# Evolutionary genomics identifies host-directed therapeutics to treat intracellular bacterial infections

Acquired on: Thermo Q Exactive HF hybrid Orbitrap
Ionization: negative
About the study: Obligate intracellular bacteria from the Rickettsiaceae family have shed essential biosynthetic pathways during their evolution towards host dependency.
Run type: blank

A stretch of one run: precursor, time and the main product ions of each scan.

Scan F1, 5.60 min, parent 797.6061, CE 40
# m/z (Th)	Rel. Int.
92.8743	14
176.0899	13
213.8350	13
241.2153	27
288.2925	100
301.8071	30
386.4758	15
472.9251	14
737.5860	35
754.7986	13

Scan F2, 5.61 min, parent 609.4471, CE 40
# m/z (Th)	Rel. Int.
86.0267	69
128.9916	69
138.9852	78
301.7940	100

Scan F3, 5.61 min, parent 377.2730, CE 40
# m/z (Th)	Rel. Int.
78.9082	48
113.9766	50
193.9814	56
225.8898	54
301.7969	100

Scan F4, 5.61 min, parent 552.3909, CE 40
# m/z (Th)	Rel. Int.
50.6170	15
51.8849	14
61.9871	100
83.6628	16
90.7363	15
101.7765	14
133.6356	14
367.3592	22

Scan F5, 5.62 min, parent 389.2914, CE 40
# m/z (Th)	Rel. Int.
59.0126	92
83.9949	25
301.7633	47
301.8042	100

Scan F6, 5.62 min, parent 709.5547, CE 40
# m/z (Th)	Rel. Int.
61.0350	9
61.9872	10
78.9581	18
129.1423	10
136.8603	8
211.7676	8
215.7936	9
241.2177	40
288.2928	100
301.7733	15
301.8102	16
709.5549	24

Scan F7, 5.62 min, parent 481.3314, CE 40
# m/z (Th)	Rel. Int.
59.9543	74
124.0073	86
149.9344	81
239.7434	78
301.8063	100
319.7692	86

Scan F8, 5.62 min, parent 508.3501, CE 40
# m/z (Th)	Rel. Int.
59.0128	11
61.9871	100
64.0962	8
100.0048	8
278.0999	10
301.7917	15
307.7690	8

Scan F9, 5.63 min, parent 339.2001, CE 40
# m/z (Th)	Rel. Int.
79.0445	7
85.8856	7
176.0300	8
183.0114	29
193.8782	8
299.9757	8
301.7844	12
339.1999	100

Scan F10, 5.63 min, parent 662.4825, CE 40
# m/z (Th)	Rel. Int.
88.0031	100
91.8561	26
101.3329	29
114.4733	29
117.8559	27
125.3019	25
250.3885	33
301.7896	55

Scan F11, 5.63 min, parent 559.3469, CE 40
# m/z (Th)	Rel. Int.
52.8626	77
57.2886	88
105.5787	96
233.2450	91
234.4438	100
524.1351	98

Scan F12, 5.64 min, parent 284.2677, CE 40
# m/z (Th)	Rel. Int.
65.9890	4
231.8707	4
284.2679	100

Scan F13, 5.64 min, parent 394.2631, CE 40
# m/z (Th)	Rel. Int.
54.0376	17
61.9872	100
75.9555	15
301.8028	31

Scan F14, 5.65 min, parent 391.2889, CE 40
# m/z (Th)	Rel. Int.
59.0125	100
127.9525	1
234.2136	1
301.7952	5
331.2707	2

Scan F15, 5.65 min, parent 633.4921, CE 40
# m/z (Th)	Rel. Int.
61.9874	33
125.9668	10
301.7992	20
347.2507	11
529.4636	100

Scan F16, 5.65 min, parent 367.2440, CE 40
# m/z (Th)	Rel. Int.
70.9367	67
85.0207	67
236.0685	79
301.7748	100

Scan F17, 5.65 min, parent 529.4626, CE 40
# m/z (Th)	Rel. Int.
100.9039	8
126.0963	8
167.1318	8
301.8183	7
320.0596	8
341.1831	12
398.4388	8
529.4630	100

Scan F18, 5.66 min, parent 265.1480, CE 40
# m/z (Th)	Rel. Int.
53.0181	5
62.9797	5
78.8901	5
96.9589	96
187.1893	5
265.1479	100

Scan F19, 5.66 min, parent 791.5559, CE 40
# m/z (Th)	Rel. Int.
61.9871	23
83.9769	13
241.2172	46
288.2926	100
301.7799	17
709.5503	39

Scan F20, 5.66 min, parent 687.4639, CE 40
# m/z (Th)	Rel. Int.
68.9946	66
112.9845	100
301.7951	83
324.1097	31

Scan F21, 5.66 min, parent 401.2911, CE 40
# m/z (Th)	Rel. Int.
59.0130	52
92.9793	42
150.8432	59
269.1778	43
292.1523	53
301.7747	100
301.8146	99

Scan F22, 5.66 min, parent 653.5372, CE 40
# m/z (Th)	Rel. Int.
59.0128	100
69.0204	22
301.7860	26
319.7721	27
322.9852	24

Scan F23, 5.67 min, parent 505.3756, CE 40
# m/z (Th)	Rel. Int.
59.0125	100
301.7893	10
353.7782	4
445.3526	10

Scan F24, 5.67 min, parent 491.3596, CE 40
# m/z (Th)	Rel. Int.
95.8935	24
100.8578	27
168.1871	30
242.1887	28
301.7885	100
301.8293	23

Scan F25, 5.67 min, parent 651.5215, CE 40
# m/z (Th)	Rel. Int.
59.0128	100
221.0165	39
301.8003	60
377.9339	36

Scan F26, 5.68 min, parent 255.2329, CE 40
# m/z (Th)	Rel. Int.
154.9458	2
255.2329	100

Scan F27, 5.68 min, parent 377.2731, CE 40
# m/z (Th)	Rel. Int.
117.9040	70
129.8571	60
206.9664	58
210.1635	65
291.8848	67
301.7950	100

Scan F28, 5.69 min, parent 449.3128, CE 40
# m/z (Th)	Rel. Int.
94.3158	56
180.4473	61
301.8034	100
366.4230	62
366.4742	63
393.7970	66

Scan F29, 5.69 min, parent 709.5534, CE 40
# m/z (Th)	Rel. Int.
58.9904	2
61.9873	7
71.0072	2
78.9580	7
140.0112	5
196.0385	3
241.2171	39
288.2545	3
288.2612	2
288.2926	100
288.3297	4
301.7822	5
367.9496	2
438.2629	3
516.1678	2
709.5536	18

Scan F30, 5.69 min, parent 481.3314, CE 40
# m/z (Th)	Rel. Int.
85.8539	70
114.0687	81
130.2197	84
180.3646	73
294.4543	73
296.3053	87
301.7839	100
